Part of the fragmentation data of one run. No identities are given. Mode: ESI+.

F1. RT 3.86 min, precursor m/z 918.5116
<pre>
918.519 <100>
787.420 <46>
706.371 <41>
769.392 <39>
217.089 <38>
639.265 <34>
399.027 <33>
387.181 <32>
204.082 <31>
656.326 <31>
673.836 <30>
692.341 <30>
137.075 <29>
369.695 <29>
</pre>

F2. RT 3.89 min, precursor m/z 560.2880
<pre>
360.191 <100>
263.137 <21>
302.151 <20>
120.081 <19>
251.112 <19>
129.103 <17>
272.125 <16>
212.072 <16>
333.175 <16>
197.124 <15>
228.181 <15>
320.179 <15>
226.164 <15>
171.115 <15>
</pre>

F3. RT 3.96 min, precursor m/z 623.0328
<pre>
540.004 <100>
623.028 <70>
477.992 <50>
558.011 <45>
415.974 <40>
217.130 <36>
120.078 <30>
541.008 <27>
542.021 <27>
393.971 <23>
86.062 <21>
213.128 <21>
354.960 <20>
422.084 <19>
</pre>

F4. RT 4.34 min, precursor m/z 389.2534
<pre>
389.250 <100>
202.108 <26>
263.915 <15>
387.243 <15>
120.089 <14>
110.076 <14>
208.995 <13>
124.129 <13>
166.115 <13>
136.078 <13>
184.045 <12>
295.181 <12>
298.008 <12>
295.956 <12>
</pre>

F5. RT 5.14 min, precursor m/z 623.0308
<pre>
623.033 <100>
540.011 <71>
558.022 <42>
331.952 <37>
477.989 <35>
309.952 <35>
393.965 <31>
584.887 <27>
558.999 <26>
250.979 <24>
475.989 <24>
456.003 <21>
173.131 <21>
586.888 <21>
</pre>

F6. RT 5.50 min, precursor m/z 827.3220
<pre>
425.158 <100>
426.162 <29>
348.910 <16>
761.288 <15>
337.012 <13>
501.078 <13>
187.086 <12>
213.072 <12>
173.089 <12>
599.291 <12>
339.213 <12>
719.135 <11>
775.094 <11>
429.236 <10>
</pre>

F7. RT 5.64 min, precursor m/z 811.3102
<pre>
425.138 <100>
426.140 <36>
409.165 <14>
427.137 <13>
410.164 <3>
428.135 <2>
365.165 <2>
403.140 <2>
429.195 <2>
325.748 <2>
423.824 <2>
255.128 <2>
151.006 <2>
316.133 <2>
</pre>

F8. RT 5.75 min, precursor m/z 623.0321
<pre>
623.028 <100>
540.004 <90>
409.157 <45>
477.989 <45>
558.014 <43>
455.988 <23>
621.417 <22>
310.935 <22>
320.919 <21>
287.951 <20>
416.013 <20>
298.190 <20>
379.181 <20>
269.943 <19>
</pre>

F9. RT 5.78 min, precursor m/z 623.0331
<pre>
540.009 <100>
623.026 <97>
475.989 <64>
620.411 <62>
413.976 <61>
477.992 <58>
619.396 <45>
100.013 <42>
248.931 <39>
458.545 <39>
414.013 <39>
426.322 <38>
398.964 <38>
485.287 <38>
</pre>

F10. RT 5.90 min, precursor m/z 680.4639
<pre>
680.463 <100>
110.074 <35>
437.197 <33>
427.024 <33>
581.106 <31>
677.977 <27>
117.089 <25>
164.934 <25>
288.849 <25>
622.104 <25>
331.956 <24>
130.998 <24>
468.994 <24>
217.975 <22>
</pre>

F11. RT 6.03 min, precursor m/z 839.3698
<pre>
453.186 <100>
455.193 <20>
454.185 <19>
192.045 <14>
305.022 <14>
512.989 <14>
306.778 <13>
339.216 <13>
437.192 <13>
653.070 <13>
138.057 <12>
452.524 <12>
604.915 <12>
453.425 <12>
</pre>

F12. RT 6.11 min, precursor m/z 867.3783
<pre>
453.169 <100>
454.171 <35>
437.193 <17>
455.165 <11>
456.172 <8>
438.198 <5>
233.126 <4>
407.149 <4>
665.483 <3>
447.737 <3>
267.118 <3>
406.972 <3>
556.014 <3>
353.245 <3>
</pre>

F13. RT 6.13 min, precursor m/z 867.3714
<pre>
453.168 <100>
454.170 <33>
455.170 <15>
437.192 <11>
438.194 <6>
605.546 <4>
454.276 <3>
834.850 <3>
75.060 <3>
300.112 <3>
333.754 <2>
456.154 <2>
338.759 <2>
453.277 <2>
</pre>

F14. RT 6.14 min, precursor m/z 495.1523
<pre>
437.194 <100>
438.197 <31>
303.125 <21>
139.047 <14>
493.322 <14>
183.102 <13>
112.087 <12>
204.064 <12>
296.980 <12>
390.202 <12>
265.270 <12>
184.073 <12>
243.023 <11>
372.249 <11>
</pre>

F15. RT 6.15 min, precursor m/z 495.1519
<pre>
437.193 <100>
438.199 <43>
439.197 <23>
184.073 <16>
217.127 <15>
283.185 <13>
87.044 <13>
245.225 <12>
182.028 <12>
275.999 <11>
280.199 <11>
309.101 <11>
441.672 <11>
268.912 <10>
</pre>

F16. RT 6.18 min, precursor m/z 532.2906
<pre>
437.194 <100>
119.085 <23>
438.202 <18>
135.081 <12>
229.113 <12>
192.922 <11>
118.087 <9>
299.142 <9>
209.846 <8>
246.041 <8>
158.071 <8>
184.990 <8>
235.072 <8>
438.257 <8>
</pre>

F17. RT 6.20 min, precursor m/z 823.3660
<pre>
437.194 <100>
439.194 <26>
373.128 <14>
642.582 <13>
438.191 <13>
136.079 <13>
352.025 <13>
703.006 <12>
437.666 <12>
690.006 <12>
702.331 <12>
409.162 <12>
100.949 <11>
601.981 <11>
</pre>

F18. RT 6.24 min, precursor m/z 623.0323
<pre>
623.023 <100>
540.003 <68>
475.990 <54>
324.146 <45>
455.983 <42>
289.944 <28>
478.982 <27>
118.055 <26>
259.029 <24>
175.032 <23>
260.850 <23>
477.990 <23>
331.957 <22>
82.060 <21>
</pre>

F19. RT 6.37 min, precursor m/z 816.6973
<pre>
184.074 <100>
357.183 <13>
639.281 <13>
211.109 <12>
197.094 <12>
88.912 <11>
157.085 <11>
431.195 <11>
296.042 <10>
136.081 <10>
570.370 <10>
687.091 <10>
746.205 <10>
721.318 <10>
</pre>

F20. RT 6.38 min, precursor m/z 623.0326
<pre>
623.031 <100>
540.009 <70>
475.987 <44>
455.990 <42>
477.986 <33>
558.014 <31>
415.967 <31>
351.961 <30>
541.008 <30>
272.933 <27>
477.005 <27>
497.522 <24>
308.818 <24>
165.113 <23>
</pre>

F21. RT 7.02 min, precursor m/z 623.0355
<pre>
540.004 <100>
623.035 <78>
477.995 <48>
455.992 <48>
476.003 <43>
345.935 <40>
144.070 <39>
310.995 <36>
411.654 <34>
245.942 <34>
329.954 <33>
413.973 <33>
416.991 <31>
447.208 <30>
</pre>

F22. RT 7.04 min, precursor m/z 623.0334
<pre>
623.028 <100>
477.988 <77>
206.970 <70>
540.010 <66>
283.027 <58>
415.980 <55>
186.964 <50>
398.960 <46>
620.306 <46>
184.075 <44>
331.950 <44>
540.992 <43>
394.467 <42>
443.249 <41>
</pre>

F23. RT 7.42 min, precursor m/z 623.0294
<pre>
623.033 <100>
540.004 <97>
413.973 <73>
103.010 <51>
415.971 <45>
89.993 <44>
184.081 <43>
478.047 <40>
620.366 <39>
241.105 <38>
173.026 <37>
416.958 <37>
254.960 <36>
263.063 <36>
</pre>

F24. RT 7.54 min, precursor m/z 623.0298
<pre>
623.034 <100>
540.012 <65>
393.967 <56>
331.218 <55>
558.015 <53>
475.988 <44>
478.846 <42>
131.071 <38>
412.001 <35>
219.161 <35>
247.990 <35>
413.972 <35>
212.928 <34>
165.013 <33>
</pre>

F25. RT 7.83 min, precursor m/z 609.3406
<pre>
609.341 <100>
184.071 <19>
308.312 <13>
494.966 <10>
607.461 <10>
470.394 <10>
198.150 <9>
411.166 <9>
469.390 <9>
344.871 <9>
425.417 <9>
373.201 <9>
527.156 <9>
258.282 <9>
</pre>

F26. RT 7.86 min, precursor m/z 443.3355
<pre>
443.335 <100>
283.257 <22>
340.323 <21>
341.326 <19>
300.297 <18>
308.186 <16>
260.138 <14>
123.119 <13>
133.026 <13>
216.127 <13>
95.087 <12>
254.174 <12>
142.953 <12>
102.091 <11>
</pre>

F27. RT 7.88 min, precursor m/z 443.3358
<pre>
443.335 <100>
283.265 <21>
142.951 <17>
123.119 <14>
170.046 <12>
168.086 <12>
163.015 <11>
242.110 <10>
259.094 <10>
293.299 <10>
85.064 <10>
284.169 <9>
342.336 <9>
144.082 <9>
</pre>

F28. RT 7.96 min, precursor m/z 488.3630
<pre>
488.363 <100>
413.038 <26>
84.985 <24>
331.825 <23>
124.956 <22>
363.219 <22>
136.077 <20>
318.134 <19>
219.212 <19>
124.078 <19>
305.151 <19>
322.303 <18>
183.065 <18>
174.113 <17>
</pre>

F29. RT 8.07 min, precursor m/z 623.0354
<pre>
623.032 <100>
540.004 <65>
558.012 <43>
271.771 <34>
477.990 <33>
86.068 <28>
621.330 <28>
330.957 <28>
232.989 <24>
439.415 <24>
230.019 <23>
252.190 <23>
153.136 <23>
395.244 <23>
</pre>

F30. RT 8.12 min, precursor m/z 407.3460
<pre>
184.074 <100>
264.267 <55>
86.099 <15>
222.102 <15>
319.251 <15>
125.018 <14>
185.076 <14>
184.107 <14>
234.232 <13>
265.268 <13>
175.119 <12>
276.167 <12>
407.349 <11>
287.277 <11>
</pre>

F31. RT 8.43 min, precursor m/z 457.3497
<pre>
457.350 <100>
184.072 <21>
235.152 <14>
117.072 <13>
382.344 <13>
135.972 <13>
430.242 <12>
182.098 <11>
313.277 <11>
415.275 <11>
189.076 <11>
160.076 <10>
344.210 <10>
155.069 <10>
</pre>

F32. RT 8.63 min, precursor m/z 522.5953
<pre>
522.592 <100>
383.351 <17>
270.307 <13>
82.950 <13>
270.272 <11>
193.129 <11>
236.959 <11>
412.811 <10>
428.313 <10>
230.088 <10>
342.206 <9>
172.062 <9>
98.981 <9>
123.119 <9>
</pre>

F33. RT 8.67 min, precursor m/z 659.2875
<pre>
659.288 <100>
551.320 <19>
526.196 <10>
373.078 <9>
584.253 <9>
638.297 <9>
202.135 <9>
521.484 <8>
639.367 <8>
583.242 <8>
96.045 <8>
288.826 <8>
391.167 <8>
389.249 <8>
</pre>

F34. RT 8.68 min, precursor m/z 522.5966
<pre>
522.598 <100>
151.160 <12>
249.213 <12>
460.722 <11>
173.131 <11>
271.126 <11>
229.953 <10>
184.075 <10>
381.340 <10>
185.166 <8>
493.199 <8>
366.066 <8>
520.590 <8>
199.939 <8>
</pre>

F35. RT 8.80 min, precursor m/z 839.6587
<pre>
184.076 <100>
839.652 <34>
654.629 <23>
656.611 <17>
782.586 <16>
780.572 <15>
204.085 <15>
185.076 <13>
605.806 <13>
781.592 <12>
457.320 <12>
580.541 <12>
147.010 <12>
131.087 <11>
</pre>

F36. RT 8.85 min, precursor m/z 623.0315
<pre>
623.035 <100>
124.941 <95>
558.015 <94>
331.951 <72>
540.005 <69>
352.017 <67>
107.058 <63>
360.395 <60>
343.006 <55>
465.226 <55>
117.042 <54>
459.392 <54>
477.995 <54>
122.993 <52>
</pre>

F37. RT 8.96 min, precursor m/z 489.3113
<pre>
489.313 <100>
425.197 <13>
190.143 <13>
229.161 <12>
247.246 <11>
315.346 <11>
264.264 <10>
262.190 <10>
307.105 <10>
361.251 <10>
285.188 <9>
409.289 <9>
390.284 <9>
130.155 <9>
</pre>

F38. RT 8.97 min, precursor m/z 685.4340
<pre>
685.435 <100>
184.072 <41>
609.416 <15>
201.135 <14>
125.136 <13>
180.081 <13>
161.079 <13>
576.815 <13>
440.315 <12>
300.167 <12>
683.312 <11>
301.205 <11>
248.959 <11>
190.028 <11>
</pre>

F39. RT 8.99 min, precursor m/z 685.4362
<pre>
685.435 <100>
184.074 <19>
175.136 <16>
605.022 <15>
192.111 <14>
265.260 <14>
397.357 <11>
440.273 <11>
383.329 <11>
406.327 <11>
264.713 <11>
292.200 <11>
324.214 <10>
508.196 <10>
</pre>

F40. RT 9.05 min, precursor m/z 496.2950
<pre>
496.294 <100>
494.561 <32>
115.078 <8>
438.074 <8>
270.318 <8>
199.055 <7>
213.243 <7>
494.396 <7>
172.118 <7>
128.064 <7>
378.326 <7>
490.584 <7>
153.129 <6>
322.320 <6>
</pre>

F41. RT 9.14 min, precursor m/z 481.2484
<pre>
481.246 <100>
112.091 <14>
165.072 <13>
228.238 <13>
435.378 <13>
157.020 <12>
263.028 <11>
281.048 <11>
287.068 <11>
425.190 <11>
227.083 <11>
259.094 <11>
189.010 <11>
254.050 <10>
</pre>

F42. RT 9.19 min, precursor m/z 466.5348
<pre>
466.534 <100>
360.274 <19>
184.077 <14>
393.145 <14>
268.306 <14>
369.386 <13>
136.116 <13>
361.319 <12>
242.970 <12>
163.144 <12>
311.152 <11>
232.923 <11>
243.294 <11>
145.102 <10>
</pre>

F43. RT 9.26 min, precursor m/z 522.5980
<pre>
522.596 <100>
270.316 <11>
341.237 <5>
241.856 <5>
124.104 <5>
282.272 <5>
130.087 <5>
307.105 <4>
422.378 <4>
98.987 <4>
341.299 <4>
160.109 <4>
161.097 <4>
452.347 <4>
</pre>

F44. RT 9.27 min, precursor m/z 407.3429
<pre>
184.074 <100>
264.269 <44>
125.003 <19>
125.110 <12>
242.066 <12>
391.023 <12>
360.331 <12>
219.177 <11>
259.090 <11>
106.957 <11>
365.317 <10>
292.295 <10>
405.363 <10>
219.138 <10>
</pre>

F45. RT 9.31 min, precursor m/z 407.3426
<pre>
184.073 <100>
264.267 <44>
264.316 <24>
265.271 <24>
164.105 <19>
124.999 <18>
87.104 <15>
353.376 <15>
151.806 <14>
195.179 <14>
111.121 <13>
360.319 <13>
266.265 <12>
138.050 <12>
</pre>

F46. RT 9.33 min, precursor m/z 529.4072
<pre>
529.408 <100>
96.049 <22>
497.251 <16>
177.161 <13>
394.392 <13>
352.253 <13>
489.401 <12>
261.130 <12>
327.200 <11>
358.172 <11>
217.034 <11>
120.081 <10>
126.130 <10>
527.516 <10>
</pre>

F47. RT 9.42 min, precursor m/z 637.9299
<pre>
203.127 <100>
200.121 <93>
417.252 <84>
145.089 <55>
282.342 <53>
559.799 <51>
258.166 <49>
316.204 <49>
87.045 <45>
203.156 <45>
291.202 <45>
308.825 <44>
511.936 <42>
635.394 <41>
</pre>

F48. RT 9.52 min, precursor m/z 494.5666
<pre>
494.565 <100>
378.310 <16>
275.042 <15>
457.327 <14>
479.502 <13>
117.065 <12>
144.151 <12>
212.886 <12>
270.320 <12>
491.491 <12>
243.286 <11>
331.195 <11>
450.283 <11>
239.152 <10>
</pre>

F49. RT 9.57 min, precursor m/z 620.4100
<pre>
617.516 <100>
620.419 <85>
177.113 <73>
144.075 <61>
108.089 <60>
184.074 <54>
618.445 <54>
186.073 <51>
199.116 <51>
164.082 <48>
618.596 <48>
179.103 <47>
413.292 <47>
110.074 <46>
</pre>

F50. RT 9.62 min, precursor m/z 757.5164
<pre>
184.074 <100>
185.078 <13>
117.092 <8>
215.148 <7>
755.549 <6>
175.131 <6>
242.289 <6>
98.001 <5>
186.084 <5>
146.978 <5>
186.124 <5>
564.355 <5>
291.219 <5>
79.031 <5>
</pre>

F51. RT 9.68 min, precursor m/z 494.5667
<pre>
494.565 <100>
448.904 <11>
196.074 <9>
270.332 <9>
87.046 <8>
202.113 <8>
95.044 <7>
254.278 <7>
123.117 <7>
185.074 <7>
242.287 <7>
379.177 <7>
480.389 <7>
315.106 <6>
</pre>

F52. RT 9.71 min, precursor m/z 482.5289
<pre>
480.548 <100>
482.533 <26>
282.316 <23>
258.278 <20>
254.287 <19>
286.307 <13>
136.086 <13>
464.516 <12>
118.089 <12>
167.085 <11>
188.069 <11>
213.107 <11>
323.331 <11>
465.440 <11>
</pre>

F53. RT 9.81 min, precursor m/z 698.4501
<pre>
184.076 <100>
698.455 <74>
203.127 <69>
200.121 <57>
87.046 <48>
229.148 <26>
261.175 <26>
417.253 <24>
230.137 <20>
695.643 <19>
696.444 <19>
349.270 <18>
453.387 <17>
649.413 <17>
</pre>

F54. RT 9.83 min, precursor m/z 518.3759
<pre>
361.192 <100>
417.253 <50>
305.129 <45>
362.200 <42>
516.374 <33>
249.068 <33>
470.320 <32>
121.096 <28>
147.118 <27>
184.879 <26>
363.206 <26>
171.000 <25>
426.124 <25>
474.316 <25>
</pre>

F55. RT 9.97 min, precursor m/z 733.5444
<pre>
184.074 <100>
733.542 <40>
185.072 <15>
158.126 <9>
104.109 <8>
177.124 <8>
87.046 <8>
109.104 <7>
186.024 <7>
590.513 <7>
367.276 <7>
394.296 <7>
591.548 <7>
193.121 <7>
</pre>

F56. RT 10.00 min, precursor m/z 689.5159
<pre>
689.515 <100>
686.444 <13>
631.394 <11>
313.203 <11>
135.114 <9>
593.485 <9>
687.437 <9>
184.070 <9>
668.429 <9>
419.230 <9>
671.444 <9>
156.182 <8>
685.460 <8>
133.090 <8>
</pre>

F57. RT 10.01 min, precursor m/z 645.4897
<pre>
645.488 <100>
264.273 <16>
630.623 <8>
90.069 <8>
643.620 <8>
252.280 <8>
573.592 <8>
643.481 <8>
265.250 <8>
642.617 <8>
643.393 <8>
87.048 <7>
445.267 <7>
240.266 <7>
</pre>

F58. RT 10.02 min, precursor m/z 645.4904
<pre>
645.490 <100>
264.271 <20>
342.391 <9>
277.209 <8>
623.413 <8>
435.295 <7>
133.081 <7>
504.391 <7>
643.520 <7>
171.115 <7>
213.113 <7>
627.594 <7>
249.085 <7>
642.270 <7>
</pre>

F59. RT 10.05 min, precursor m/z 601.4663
<pre>
601.467 <100>
599.497 <11>
115.965 <8>
598.589 <8>
177.130 <8>
160.045 <7>
333.236 <7>
487.446 <7>
123.126 <7>
250.256 <7>
245.272 <6>
327.203 <6>
439.348 <6>
87.042 <6>
</pre>

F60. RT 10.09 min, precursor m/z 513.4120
<pre>
513.410 <100>
283.269 <14>
511.288 <11>
254.288 <10>
255.255 <10>
466.126 <9>
201.880 <9>
256.270 <9>
466.521 <9>
50.009 <9>
369.290 <9>
431.033 <9>
205.101 <8>
401.217 <8>
</pre>

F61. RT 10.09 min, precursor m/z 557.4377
<pre>
557.437 <100>
555.412 <11>
307.251 <10>
514.403 <9>
515.367 <9>
519.297 <9>
218.200 <9>
520.067 <8>
239.167 <7>
502.422 <7>
154.124 <7>
285.235 <7>
484.041 <7>
539.549 <7>
</pre>

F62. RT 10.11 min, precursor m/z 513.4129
<pre>
513.410 <100>
511.553 <13>
510.562 <12>
257.263 <11>
256.257 <11>
111.083 <9>
258.278 <9>
284.272 <9>
254.284 <8>
157.045 <8>
307.809 <8>
402.334 <8>
283.260 <8>
120.083 <7>
</pre>

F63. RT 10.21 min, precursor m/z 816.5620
<pre>
184.074 <100>
796.658 <34>
634.617 <31>
186.123 <25>
635.621 <22>
616.603 <22>
117.091 <15>
264.272 <14>
185.078 <14>
816.571 <13>
175.136 <13>
157.121 <11>
797.674 <11>
233.180 <9>
</pre>

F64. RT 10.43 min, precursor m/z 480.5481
<pre>
480.547 <100>
254.283 <17>
258.277 <13>
464.510 <11>
192.855 <10>
326.287 <10>
183.167 <9>
253.110 <9>
135.123 <9>
283.258 <8>
105.070 <8>
326.317 <8>
405.310 <8>
478.497 <8>
</pre>

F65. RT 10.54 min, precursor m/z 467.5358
<pre>
467.535 <100>
242.287 <25>
206.193 <14>
465.372 <14>
326.304 <13>
101.075 <11>
212.239 <11>
53.975 <11>
391.211 <11>
322.342 <11>
129.109 <10>
149.136 <10>
153.077 <10>
459.561 <10>
</pre>

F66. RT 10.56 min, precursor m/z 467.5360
<pre>
467.537 <100>
322.343 <19>
242.289 <19>
226.140 <15>
97.109 <12>
322.387 <12>
144.017 <11>
132.099 <10>
133.092 <9>
241.200 <9>
261.067 <9>
109.046 <9>
464.436 <9>
464.500 <9>
</pre>

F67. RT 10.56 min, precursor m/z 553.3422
<pre>
497.276 <100>
550.624 <45>
551.627 <34>
498.281 <25>
255.286 <17>
226.251 <14>
535.560 <14>
282.322 <12>
441.216 <12>
237.259 <12>
264.270 <11>
530.839 <10>
464.530 <10>
228.255 <9>
</pre>

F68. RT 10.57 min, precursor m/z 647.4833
<pre>
647.485 <100>
264.266 <31>
335.218 <20>
587.551 <20>
609.294 <18>
571.389 <14>
347.288 <13>
121.104 <13>
394.272 <12>
632.639 <12>
282.274 <12>
645.473 <12>
481.258 <11>
123.116 <11>
</pre>

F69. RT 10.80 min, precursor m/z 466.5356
<pre>
466.534 <100>
242.286 <8>
57.937 <6>
324.369 <5>
254.275 <5>
242.847 <5>
464.526 <5>
296.189 <4>
368.359 <4>
380.839 <4>
418.197 <4>
422.350 <4>
392.326 <4>
176.028 <4>
</pre>

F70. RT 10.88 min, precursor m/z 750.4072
<pre>
709.381 <100>
710.377 <59>
711.390 <35>
184.075 <27>
712.418 <22>
712.380 <18>
577.527 <17>
607.565 <16>
747.501 <15>
550.106 <12>
104.109 <11>
219.118 <11>
205.119 <10>
258.822 <10>
</pre>

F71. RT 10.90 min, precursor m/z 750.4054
<pre>
709.380 <100>
184.078 <35>
710.381 <32>
711.383 <31>
747.475 <26>
712.393 <18>
713.380 <14>
164.009 <13>
748.481 <12>
215.064 <12>
269.189 <12>
86.103 <12>
341.347 <11>
428.236 <11>
</pre>

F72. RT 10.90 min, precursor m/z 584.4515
<pre>
282.279 <100>
359.177 <65>
124.115 <61>
341.043 <60>
270.273 <59>
452.470 <54>
566.933 <54>
135.123 <53>
207.102 <53>
180.890 <52>
576.257 <52>
582.453 <52>
226.949 <51>
274.164 <51>
</pre>

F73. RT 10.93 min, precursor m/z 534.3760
<pre>
282.279 <100>
299.308 <35>
281.295 <21>
283.282 <19>
284.295 <18>
532.539 <18>
532.468 <17>
492.863 <16>
336.799 <16>
531.509 <16>
256.263 <15>
280.265 <15>
282.352 <15>
309.101 <15>
</pre>

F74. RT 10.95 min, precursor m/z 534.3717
<pre>
282.279 <100>
281.294 <26>
299.308 <22>
352.352 <15>
284.294 <13>
172.033 <11>
433.036 <11>
379.799 <11>
483.930 <10>
531.468 <10>
532.538 <9>
232.261 <9>
293.188 <9>
464.491 <9>
</pre>

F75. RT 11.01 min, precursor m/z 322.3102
<pre>
322.312 <100>
225.146 <10>
310.171 <10>
110.060 <10>
97.053 <10>
124.082 <10>
171.107 <9>
98.058 <9>
278.246 <8>
109.999 <8>
158.083 <8>
138.090 <7>
166.123 <7>
210.100 <7>
</pre>

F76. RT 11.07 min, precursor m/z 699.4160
<pre>
699.414 <100>
184.076 <61>
631.488 <20>
551.352 <18>
520.500 <18>
183.940 <16>
81.078 <15>
115.072 <15>
125.001 <15>
575.495 <15>
138.904 <14>
184.890 <14>
695.632 <14>
577.609 <14>
</pre>

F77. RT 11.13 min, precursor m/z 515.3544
<pre>
515.357 <100>
222.981 <18>
132.084 <18>
512.545 <16>
415.843 <16>
252.276 <16>
135.123 <15>
469.318 <15>
226.892 <14>
232.893 <14>
406.917 <14>
380.080 <14>
415.090 <14>
470.304 <14>
</pre>

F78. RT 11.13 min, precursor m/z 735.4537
<pre>
735.449 <100>
184.076 <30>
216.926 <27>
669.601 <25>
733.482 <21>
176.070 <20>
354.222 <18>
733.414 <18>
337.167 <18>
195.068 <17>
695.009 <17>
514.883 <17>
181.158 <17>
689.460 <16>
</pre>

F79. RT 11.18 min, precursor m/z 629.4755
<pre>
629.478 <100>
265.280 <14>
246.934 <13>
152.110 <13>
460.309 <13>
80.948 <12>
452.791 <12>
240.236 <12>
205.105 <12>
283.108 <12>
291.195 <11>
557.375 <11>
585.503 <11>
615.616 <10>
</pre>

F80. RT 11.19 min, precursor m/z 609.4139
<pre>
590.483 <100>
273.189 <80>
233.177 <75>
589.483 <52>
609.421 <49>
606.655 <48>
286.856 <46>
327.336 <39>
283.275 <38>
99.086 <36>
179.143 <36>
107.089 <35>
295.218 <34>
371.169 <34>
</pre>

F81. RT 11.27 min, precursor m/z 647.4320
<pre>
647.426 <100>
264.267 <38>
535.302 <33>
282.283 <30>
153.136 <22>
628.595 <21>
107.967 <19>
609.946 <19>
592.363 <18>
616.528 <18>
262.256 <17>
263.150 <17>
410.360 <16>
589.550 <16>
</pre>

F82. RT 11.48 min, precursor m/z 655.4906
<pre>
655.490 <100>
552.339 <30>
495.269 <27>
607.385 <23>
186.043 <22>
496.264 <22>
551.326 <20>
107.973 <18>
317.207 <17>
155.143 <17>
343.189 <17>
348.943 <17>
440.189 <17>
551.373 <17>
</pre>

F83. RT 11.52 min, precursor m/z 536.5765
<pre>
536.579 <100>
284.292 <26>
282.278 <20>
534.568 <12>
533.549 <11>
168.073 <11>
285.296 <10>
262.255 <10>
300.054 <10>
264.266 <10>
115.963 <9>
95.087 <9>
82.067 <9>
149.041 <9>
</pre>

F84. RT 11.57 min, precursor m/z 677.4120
<pre>
677.408 <100>
106.053 <15>
216.922 <12>
309.024 <12>
224.133 <12>
675.488 <11>
674.662 <11>
117.094 <11>
313.298 <11>
323.914 <11>
160.041 <10>
174.047 <10>
268.266 <10>
81.069 <10>
</pre>

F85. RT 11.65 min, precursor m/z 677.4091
<pre>
677.406 <100>
675.512 <28>
674.692 <24>
674.598 <22>
203.131 <19>
675.461 <18>
424.247 <18>
675.567 <16>
266.268 <16>
338.349 <15>
578.535 <15>
673.507 <15>
536.507 <15>
378.229 <15>
</pre>

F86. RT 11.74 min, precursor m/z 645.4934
<pre>
608.417 <100>
609.420 <14>
474.307 <10>
608.574 <9>
643.690 <7>
137.101 <6>
206.884 <6>
193.123 <6>
463.417 <5>
112.089 <5>
320.317 <5>
587.422 <5>
216.922 <5>
379.009 <5>
</pre>

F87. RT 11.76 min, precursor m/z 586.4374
<pre>
474.314 <100>
418.249 <48>
530.370 <46>
475.316 <43>
531.379 <24>
362.189 <15>
586.443 <12>
306.126 <8>
419.251 <8>
324.213 <7>
476.319 <7>
282.168 <6>
422.443 <5>
352.215 <5>
</pre>

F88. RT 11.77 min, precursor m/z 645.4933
<pre>
608.416 <100>
158.964 <19>
473.317 <18>
609.455 <16>
576.484 <15>
304.234 <11>
608.494 <11>
643.479 <11>
216.916 <11>
533.559 <10>
271.250 <10>
598.425 <10>
343.110 <9>
577.483 <9>
</pre>

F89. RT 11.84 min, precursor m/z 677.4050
<pre>
677.409 <100>
607.395 <27>
175.114 <21>
209.066 <20>
675.666 <19>
212.976 <18>
264.267 <17>
262.267 <17>
465.286 <16>
199.170 <15>
70.098 <15>
105.068 <15>
615.078 <15>
82.945 <14>
</pre>

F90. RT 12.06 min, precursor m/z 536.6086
<pre>
536.611 <100>
282.281 <80>
284.294 <59>
259.231 <34>
285.329 <25>
194.194 <24>
111.006 <23>
134.023 <22>
533.547 <22>
534.616 <21>
311.285 <21>
445.896 <21>
337.812 <20>
350.846 <20>
</pre>

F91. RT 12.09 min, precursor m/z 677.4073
<pre>
677.412 <100>
674.655 <24>
243.279 <18>
616.976 <17>
327.227 <17>
289.068 <16>
289.227 <15>
674.495 <15>
264.266 <15>
280.301 <15>
567.342 <15>
646.188 <15>
197.127 <14>
611.694 <14>
</pre>

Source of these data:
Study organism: Homo sapiens
Acquired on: maXis
Preparation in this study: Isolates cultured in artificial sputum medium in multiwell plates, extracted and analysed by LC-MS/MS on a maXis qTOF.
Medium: artificial sputum medium
Material: culture
Study: CF Strains ASM Media
Accession: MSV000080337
